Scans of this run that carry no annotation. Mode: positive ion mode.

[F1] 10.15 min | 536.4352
95.0558(56) 119.0586(82) 145.0749(57) 146.0819(61) 159.0963(100) 173.1128(76) 211.1318(56) 266.2675(56) 284.2753(78) 375.2986(57) 444.3676(85) 445.3826(58) 534.5231(57) 536.4324(86)

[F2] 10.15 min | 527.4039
83.0295(4) 123.0131(4) 132.9993(10) 147.0194(17) 161.0326(4) 209.0580(4) 211.0752(5) 283.2523(6) 309.1584(6) 524.4769(6) 524.6135(5) 525.2275(11) 525.2886(9) 527.4013(100)

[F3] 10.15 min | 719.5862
179.0868(5) 357.2706(7) 409.2595(5) 463.3468(5) 466.3710(4) 495.2684(5) 663.4609(5) 698.5716(4) 716.5666(6) 716.6008(6) 717.2301(5) 717.4821(6) 717.5413(4) 719.5856(100)

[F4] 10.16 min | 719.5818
169.0636(3) 357.2685(16) 358.2790(4) 379.2775(6) 446.3645(3) 463.3516(4) 495.2608(3) 664.4594(4) 716.5213(5) 716.5975(5) 716.9838(5) 717.4099(4) 717.5596(7) 719.5820(100)

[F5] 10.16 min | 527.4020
79.0239(3) 132.9993(4) 147.0152(20) 179.0535(4) 211.1718(3) 224.0834(4) 267.1202(3) 273.1162(3) 425.3282(7) 461.4363(4) 486.5054(4) 524.5918(4) 525.2910(12) 527.4029(100)

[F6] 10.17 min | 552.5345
95.0568(4) 254.2711(3) 268.2481(4) 284.2816(11) 285.2858(3) 298.3358(6) 532.5107(3) 534.5203(24) 535.5267(8) 536.5397(10) 537.5356(3) 549.5379(3) 550.6282(100) 552.5361(28)

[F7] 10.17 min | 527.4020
132.0773(4) 133.0023(5) 147.0155(25) 223.0797(6) 225.2019(5) 283.2498(6) 293.1555(4) 425.3318(6) 509.4970(5) 524.6086(6) 525.2529(5) 525.3035(11) 525.4508(4) 527.4012(100)

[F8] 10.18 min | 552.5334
161.1118(4) 266.2707(5) 268.2489(7) 284.2816(15) 296.2820(6) 298.3345(9) 534.5223(37) 535.5250(11) 536.5374(8) 550.4371(4) 550.5141(4) 550.5488(4) 550.6281(100) 552.5372(31)

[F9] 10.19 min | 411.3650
171.0699(3) 177.0672(3) 179.0828(3) 181.0645(3) 186.0957(4) 187.1031(37) 199.1078(6) 200.1128(3) 213.1191(3) 396.3461(3) 409.1616(3) 409.2098(3) 409.2374(3) 411.3656(100)

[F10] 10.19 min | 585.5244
135.0928(12) 147.0973(10) 149.1098(8) 159.0985(8) 187.1279(8) 215.1581(8) 339.2588(10) 357.2683(16) 523.5221(9) 567.5132(100) 568.5153(34) 569.5178(13) 582.5563(15) 583.5056(8)

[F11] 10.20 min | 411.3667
123.0148(3) 171.0690(2) 172.0768(4) 173.0880(3) 179.0844(2) 185.0869(4) 186.0949(4) 187.1028(18) 188.1080(6) 200.1174(3) 396.3409(3) 409.1328(2) 409.2147(7) 411.3683(100)

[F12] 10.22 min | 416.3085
76.0063(21) 121.0719(5) 136.0173(4) 144.0676(4) 147.0933(8) 163.1257(4) 175.1265(4) 248.1965(4) 299.2552(4) 323.2607(12) 341.2709(24) 342.2784(9) 414.1964(7) 416.3123(100)

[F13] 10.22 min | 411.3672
157.0522(2) 172.0764(6) 174.0943(5) 186.0956(6) 187.1019(28) 188.1034(6) 199.1049(5) 200.1078(3) 201.1126(3) 213.1198(3) 396.3410(5) 397.3561(2) 409.2076(5) 411.3664(100)

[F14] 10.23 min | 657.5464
135.0909(7) 145.0776(19) 149.1084(14) 219.1253(7) 227.1266(12) 227.1599(7) 245.1359(12) 309.2440(27) 337.2427(22) 355.2541(100) 356.2535(24) 373.2666(31) 639.5363(8) 655.5292(16)

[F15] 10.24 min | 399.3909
81.0376(21) 83.0535(13) 95.0565(20) 109.0734(35) 121.0734(17) 123.0901(20) 135.0930(22) 149.1088(32) 151.1244(19) 163.1275(17) 179.1602(19) 203.1605(15) 219.1939(13) 399.3932(100)

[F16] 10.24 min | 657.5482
145.0775(20) 149.1100(7) 227.1241(13) 245.1395(8) 309.2456(32) 337.2422(9) 338.2370(8) 355.2560(100) 356.2574(10) 358.2325(8) 373.2615(16) 639.5333(10) 654.5186(9) 655.5302(14)

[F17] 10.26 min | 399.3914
83.0534(19) 95.0561(24) 109.0739(16) 121.0746(19) 135.0919(17) 149.1087(27) 151.1264(21) 163.1273(30) 177.1431(18) 191.1613(26) 203.1611(28) 235.2278(17) 259.2294(21) 399.3898(100)

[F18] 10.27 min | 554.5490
252.2517(11) 256.2505(7) 266.2684(11) 270.2650(19) 271.2341(7) 271.2661(6) 284.2821(14) 285.2917(13) 298.3021(8) 302.2933(8) 536.5380(68) 537.5446(25) 551.6370(13) 554.5490(100)

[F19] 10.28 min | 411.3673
171.0695(1) 172.0818(2) 173.0827(2) 174.0951(1) 185.0873(2) 186.0967(8) 187.1026(11) 188.1036(1) 199.1061(2) 200.1128(1) 213.1192(3) 409.2122(2) 409.2842(1) 411.3673(100)

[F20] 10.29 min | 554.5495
95.0552(6) 256.2496(13) 266.2700(13) 270.2668(27) 280.2832(7) 284.2842(31) 518.5323(6) 536.5411(52) 537.5428(29) 551.6358(31) 552.4296(8) 552.5294(6) 552.6314(14) 554.5511(100)

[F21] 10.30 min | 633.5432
309.2813(2) 321.2302(2) 323.2463(18) 324.2421(1) 333.2654(2) 377.2529(1) 378.2564(1) 382.3418(2) 463.3484(2) 630.5355(5) 631.3981(1) 631.4717(10) 631.5385(10) 633.5436(100)

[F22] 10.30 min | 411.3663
123.0151(1) 172.0771(5) 173.0853(11) 174.0903(2) 185.0865(1) 186.0929(5) 187.1026(14) 188.1041(2) 199.1060(1) 200.1142(1) 237.0930(1) 396.3386(1) 409.2190(2) 411.3672(100)

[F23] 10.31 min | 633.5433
109.0724(1) 323.2439(13) 324.2500(4) 330.2405(1) 333.2663(1) 375.2458(1) 377.2593(3) 378.2602(1) 543.4803(1) 630.5261(1) 630.5791(1) 631.4742(5) 631.5256(4) 633.5427(100)

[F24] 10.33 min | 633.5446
140.0831(2) 323.2433(16) 324.2483(3) 328.2283(2) 369.3371(2) 377.2561(6) 378.2587(2) 463.3530(2) 630.3318(3) 630.5474(5) 631.3251(2) 631.4897(10) 631.5272(9) 633.5428(100)

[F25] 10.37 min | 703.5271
165.0683(4) 209.0573(4) 419.2441(19) 420.2442(10) 463.3660(5) 633.4777(9) 634.4734(4) 640.4265(3) 700.5135(7) 700.5673(5) 700.6086(5) 701.4251(3) 701.5604(22) 703.5228(100)

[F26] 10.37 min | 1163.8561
357.2705(1) 397.2635(13) 398.2625(5) 415.2740(2) 456.3018(1) 771.5597(10) 772.5534(5) 774.5786(2) 789.5739(5) 790.5673(3) 791.5790(1) 914.3821(1) 1160.7830(1) 1163.8590(100)

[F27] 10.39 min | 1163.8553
183.0929(1) 397.2642(15) 398.2643(1) 415.2798(1) 416.2736(1) 771.5568(11) 772.5589(6) 773.5599(2) 789.5704(3) 790.5634(2) 791.5586(1) 791.5884(1) 1161.9937(1) 1163.8549(100)

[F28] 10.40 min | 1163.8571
357.2784(1) 397.2634(12) 398.2679(2) 415.2779(3) 416.2773(1) 692.1040(1) 771.5591(8) 772.5599(5) 773.5609(1) 789.5672(3) 790.5734(2) 791.5706(1) 871.8282(1) 1163.8553(100)

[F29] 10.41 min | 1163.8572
357.2697(1) 397.2626(12) 398.2646(5) 415.2759(3) 771.5540(10) 772.5563(6) 773.5661(2) 789.5627(5) 790.5723(3) 1163.8564(100)

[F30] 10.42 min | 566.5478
236.2165(9) 251.1164(5) 264.2541(100) 265.2548(14) 282.2639(21) 292.2899(7) 437.1974(5) 531.5286(4) 548.5387(76) 549.5399(18) 563.4813(9) 563.5530(14) 564.5173(14) 564.5465(12)

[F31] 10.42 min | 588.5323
123.0137(5) 125.1056(4) 210.0723(4) 232.0957(5) 255.1033(4) 283.1064(4) 320.1486(5) 568.5131(4) 585.2874(5) 585.4854(10) 586.2946(6) 586.4809(5) 586.5599(27) 588.5313(100)

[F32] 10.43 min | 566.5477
123.0130(5) 252.2533(11) 264.2552(96) 265.2533(14) 282.2641(13) 530.5246(9) 548.5367(100) 549.5425(32) 550.5456(11) 563.5499(17) 564.5088(8) 564.5483(9) 564.6057(12) 566.5485(9)

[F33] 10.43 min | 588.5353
137.1063(5) 208.1974(6) 224.0833(5) 255.2704(6) 256.1925(5) 267.1102(6) 295.1182(5) 321.2329(5) 476.3958(8) 571.5059(8) 585.4887(7) 585.5383(14) 586.5516(27) 588.5335(100)

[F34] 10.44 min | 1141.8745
175.1270(5) 207.1194(3) 221.1351(4) 249.1695(3) 275.1869(7) 276.1864(4) 321.2538(3) 339.2583(5) 357.2696(100) 358.2727(19) 359.2737(7) 713.5516(8) 731.5796(5) 1141.8745(18)

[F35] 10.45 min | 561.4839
124.0570(8) 166.0679(8) 261.1460(8) 282.2637(11) 294.2695(10) 295.2719(15) 307.2559(8) 548.5377(14) 558.3098(17) 558.5181(16) 559.2933(13) 559.3875(18) 559.5198(100) 561.4799(100)

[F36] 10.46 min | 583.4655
133.0741(8) 153.0233(5) 172.0909(5) 197.0526(5) 281.1363(6) 281.1865(7) 339.2755(8) 535.2734(5) 580.4667(7) 581.2816(17) 581.3300(8) 581.5151(6) 581.5781(6) 583.4697(100)

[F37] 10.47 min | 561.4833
192.1269(4) 207.1184(3) 228.1235(3) 264.2519(3) 268.2568(3) 294.2688(17) 295.1712(4) 295.2704(5) 348.1672(3) 558.5263(10) 559.3667(3) 559.4120(4) 559.5203(33) 561.4854(100)

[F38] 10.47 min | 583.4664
109.0737(5) 121.0786(6) 277.1319(5) 411.1479(5) 495.3750(5) 521.5018(5) 538.5322(5) 542.4281(8) 580.5297(9) 581.2878(6) 581.3697(5) 581.5127(11) 581.5521(9) 583.4655(100)

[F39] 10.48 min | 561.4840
144.0676(6) 209.1002(6) 252.2578(6) 264.2597(7) 293.1251(8) 294.2676(27) 331.2562(6) 475.3311(6) 558.5340(21) 559.2377(11) 559.3824(11) 559.5165(35) 559.5560(10) 561.4859(100)

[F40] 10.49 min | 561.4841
105.0433(4) 137.0309(6) 155.0879(6) 237.0927(4) 282.2699(4) 294.2707(5) 295.2684(4) 558.5264(10) 559.2556(5) 559.3181(4) 559.3773(11) 559.4576(9) 559.5345(20) 561.4845(100)

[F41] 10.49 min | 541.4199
81.0388(8) 137.0343(8) 147.0155(45) 439.3427(8) 475.4488(35) 476.4568(15) 521.4976(16) 522.5283(6) 538.5168(7) 538.5688(7) 539.2838(16) 539.4896(8) 539.5076(9) 541.4183(100)

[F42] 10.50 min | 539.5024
123.0867(20) 147.0168(58) 149.1107(19) 439.3413(19) 458.4352(20) 475.4470(100) 476.4442(55) 521.4851(23) 536.4783(32) 536.6185(19) 537.2611(44) 537.2990(29) 537.4880(27) 539.4968(29)

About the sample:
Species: Homo sapiens
MS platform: maXis
Run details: treatment: storage in 100% ethanol; material: feces on swab
Data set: 20200205 FecalKit LCMS Evaluation
